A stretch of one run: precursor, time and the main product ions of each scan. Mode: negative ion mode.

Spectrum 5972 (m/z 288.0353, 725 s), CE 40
81.0652 18
142.9254 30
169.0760 19
170.8343 20
288.0352 100

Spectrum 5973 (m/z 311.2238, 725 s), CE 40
73.0684 21
151.9441 17
259.2514 21
311.2272 100

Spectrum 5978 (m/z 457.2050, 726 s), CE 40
57.8661 37
97.0293 55
99.4303 38
112.5982 44
119.0505 100
130.3732 39
288.1265 38

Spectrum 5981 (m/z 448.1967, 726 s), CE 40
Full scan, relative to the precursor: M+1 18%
59.0141 65
84.7568 58
160.4561 51
302.2864 100

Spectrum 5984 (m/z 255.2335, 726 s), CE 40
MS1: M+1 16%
255.1357 1
255.1678 2
255.2336 100
255.3154 1

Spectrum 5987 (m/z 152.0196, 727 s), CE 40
110.9501 6
132.0133 100
133.0098 42
152.0191 22

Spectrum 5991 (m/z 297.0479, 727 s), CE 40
64.0480 15
116.9289 36
149.0103 70
172.9394 19
264.9857 42
282.9988 21
297.0480 100

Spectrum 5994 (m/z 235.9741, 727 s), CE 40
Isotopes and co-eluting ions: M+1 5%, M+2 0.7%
59.0140 100
191.9846 8
235.9741 5

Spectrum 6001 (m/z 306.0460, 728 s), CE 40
73.0396 10
80.9638 15
119.1178 10
130.0178 24
131.0140 23
170.0811 13
174.0246 100
175.0207 81
219.0267 14
262.0398 13
288.0354 92
306.0437 40

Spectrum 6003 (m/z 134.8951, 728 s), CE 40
99.9262 6
117.9190 1
134.8950 100

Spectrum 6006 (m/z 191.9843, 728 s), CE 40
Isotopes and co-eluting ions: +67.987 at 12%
59.0140 100
83.4037 5
107.9269 6

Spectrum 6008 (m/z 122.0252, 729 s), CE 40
66.0351 33
94.0303 100
122.0251 88

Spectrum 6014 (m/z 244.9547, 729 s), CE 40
142.9253 100
143.9253 7
244.9552 48

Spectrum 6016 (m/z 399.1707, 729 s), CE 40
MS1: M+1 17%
112.9770 5
152.8106 6
154.9478 100
399.1704 12

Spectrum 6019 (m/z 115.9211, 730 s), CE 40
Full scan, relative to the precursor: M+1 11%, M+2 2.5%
99.9261 37
115.9210 100

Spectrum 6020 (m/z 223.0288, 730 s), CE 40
61.0582 3
74.9912 12
89.0031 3
93.0015 5
107.9293 3
149.0096 11
166.0639 7
179.0127 4
195.1397 6
206.9972 7
223.0294 100

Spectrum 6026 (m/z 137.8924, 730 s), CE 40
53.4604 10
63.9683 12
67.1134 11
137.8920 100

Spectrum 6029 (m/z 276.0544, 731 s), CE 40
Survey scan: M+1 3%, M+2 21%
130.0177 100
131.0143 98
142.9256 13
143.9253 16
144.0337 48
145.0297 51
232.0476 30
248.7300 11
253.8459 11
276.0549 44

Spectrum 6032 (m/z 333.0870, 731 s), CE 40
59.0139 51
142.9253 100
157.1237 66
172.9467 33

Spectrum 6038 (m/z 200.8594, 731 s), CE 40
99.9261 100
200.8596 72

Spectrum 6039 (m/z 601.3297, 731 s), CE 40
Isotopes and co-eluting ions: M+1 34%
74.9417 31
91.0436 30
206.8989 37
302.2874 73
306.0773 100

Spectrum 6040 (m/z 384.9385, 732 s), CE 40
59.0140 100
149.1105 29
157.0379 27
264.1058 25

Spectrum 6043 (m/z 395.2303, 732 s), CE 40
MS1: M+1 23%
59.0141 100
130.0299 48
215.9398 46
302.3015 92

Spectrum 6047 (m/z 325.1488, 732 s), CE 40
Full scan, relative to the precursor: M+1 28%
56.4764 9
62.0442 10
114.1680 10
126.3210 10
147.6578 9
163.7114 10
183.0126 45
222.3201 9
325.1471 100

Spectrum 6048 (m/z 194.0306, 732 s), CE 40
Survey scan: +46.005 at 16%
59.0141 80
61.0182 65
130.0177 59
142.0458 58
176.8961 100
191.8401 56

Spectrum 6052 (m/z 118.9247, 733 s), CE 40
99.9264 2
101.9244 4
101.9308 1
118.9247 100

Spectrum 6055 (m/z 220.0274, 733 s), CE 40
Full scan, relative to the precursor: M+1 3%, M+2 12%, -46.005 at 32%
87.0068 3
88.0061 5
89.0024 8
117.9288 3
118.9261 2
142.9242 3
143.9252 7
175.9509 3
202.0185 2
202.8522 2
220.0271 100

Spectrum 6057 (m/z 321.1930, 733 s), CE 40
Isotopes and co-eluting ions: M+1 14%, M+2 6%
67.9457 3
76.9704 51
80.9653 11
93.0017 4
94.9806 9
129.8938 3
134.9941 7
137.1066 3
142.9251 6
150.9894 8
243.2585 3
247.0482 3
287.1501 6
303.1823 44
305.1613 9
321.1931 100

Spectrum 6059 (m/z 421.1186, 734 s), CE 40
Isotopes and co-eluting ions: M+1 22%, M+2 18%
53.4201 36
53.9462 38
107.6897 36
122.7598 34
137.7752 38
251.9237 35
421.1214 100

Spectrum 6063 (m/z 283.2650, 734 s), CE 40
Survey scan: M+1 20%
265.1809 1
283.2649 100

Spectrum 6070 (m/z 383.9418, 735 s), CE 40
59.0141 100
90.0036 15
127.1387 16
186.7740 17

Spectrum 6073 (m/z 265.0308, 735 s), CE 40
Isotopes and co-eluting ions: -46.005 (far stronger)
73.0720 9
116.0880 7
131.0140 25
133.0095 100
142.9259 19
221.0253 26
247.0229 9
265.0304 34

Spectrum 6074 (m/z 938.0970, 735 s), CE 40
96.0094 82
103.9642 46
110.0255 61
127.0512 82
128.0355 100
129.0679 51
172.9537 53
221.1039 59
666.8231 66
914.5978 58

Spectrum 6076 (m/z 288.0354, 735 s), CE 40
76.2381 22
92.2474 19
137.8081 24
142.9254 52
172.2407 19
182.9382 25
253.6834 20
288.0364 100

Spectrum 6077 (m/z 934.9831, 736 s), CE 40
73.9058 36
82.0299 35
96.0094 100
110.0251 50
127.0517 76
128.0361 79
129.0681 55
208.1095 57
325.6624 37

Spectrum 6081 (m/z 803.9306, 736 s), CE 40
87.0564 48
96.0097 100
127.0519 84
128.0362 90
129.0674 64
140.0271 49
231.1762 54
282.9510 46
320.1363 43
444.0522 48
457.5494 44
682.5833 47

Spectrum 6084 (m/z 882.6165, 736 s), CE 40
82.0300 43
87.0564 33
96.0094 88
109.0413 28
110.0249 53
127.0519 66
128.0357 100
129.0674 34
208.1097 91
302.2946 39
602.8618 32
603.8990 38
628.9638 33
689.5450 32

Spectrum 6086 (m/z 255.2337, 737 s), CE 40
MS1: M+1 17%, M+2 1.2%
63.8078 1
255.2337 100

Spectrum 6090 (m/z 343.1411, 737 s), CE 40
52.7611 43
57.5050 51
99.9261 50
177.9033 69
343.1420 100

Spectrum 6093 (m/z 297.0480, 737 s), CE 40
98.9846 12
112.9595 13
116.9294 13
135.0619 12
149.0094 66
149.1231 16
264.9856 37
278.9922 17
297.0482 100

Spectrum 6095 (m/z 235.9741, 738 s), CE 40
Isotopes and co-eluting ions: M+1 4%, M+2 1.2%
59.0140 100
191.9845 8
235.9738 6

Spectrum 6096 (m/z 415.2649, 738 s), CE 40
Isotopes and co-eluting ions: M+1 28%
55.0696 39
89.9099 42
120.0133 100
266.8144 39
294.2775 44
311.1353 39
410.1374 47

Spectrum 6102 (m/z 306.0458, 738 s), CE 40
78.0749 20
80.8855 19
131.0144 25
164.1566 22
174.0244 94
175.0218 71
288.0342 100
302.2897 33
306.0459 26

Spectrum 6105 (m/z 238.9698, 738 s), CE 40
59.0140 100
116.9288 42
194.9054 21
223.0290 91

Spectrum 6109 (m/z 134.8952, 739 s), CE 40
99.9263 5
117.9194 3
134.8951 100

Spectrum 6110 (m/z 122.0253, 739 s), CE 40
66.0350 32
94.0302 100
122.0250 93

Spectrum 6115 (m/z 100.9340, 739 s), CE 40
99.9261 100
99.9485 1
100.9263 20
100.9340 31
101.0612 13

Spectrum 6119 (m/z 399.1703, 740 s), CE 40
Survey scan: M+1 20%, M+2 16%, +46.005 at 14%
61.9486 5
154.9479 100
172.9582 8
258.0473 5
399.1703 10

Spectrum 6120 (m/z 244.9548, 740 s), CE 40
142.9253 100
143.9259 6
244.9554 50

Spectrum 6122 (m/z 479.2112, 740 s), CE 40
65.9419 21
120.0243 27
246.0968 23
257.7836 24
273.8266 22
369.6848 23
479.2113 100

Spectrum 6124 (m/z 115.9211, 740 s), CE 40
99.9261 39
115.9210 100

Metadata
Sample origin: Mus musculus
MS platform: Thermo Q Exactive HF hybrid Orbitrap
Material: anterior cingulate cortex
Genotype: FMR1 knockout
Sample: treatment: KO; chromatography: Reversed phase; Thermo Hypersil GOLD aQ (100 x 2.1mm,1.9um); sample source: Anterior Cingulate Cortex
Dataset: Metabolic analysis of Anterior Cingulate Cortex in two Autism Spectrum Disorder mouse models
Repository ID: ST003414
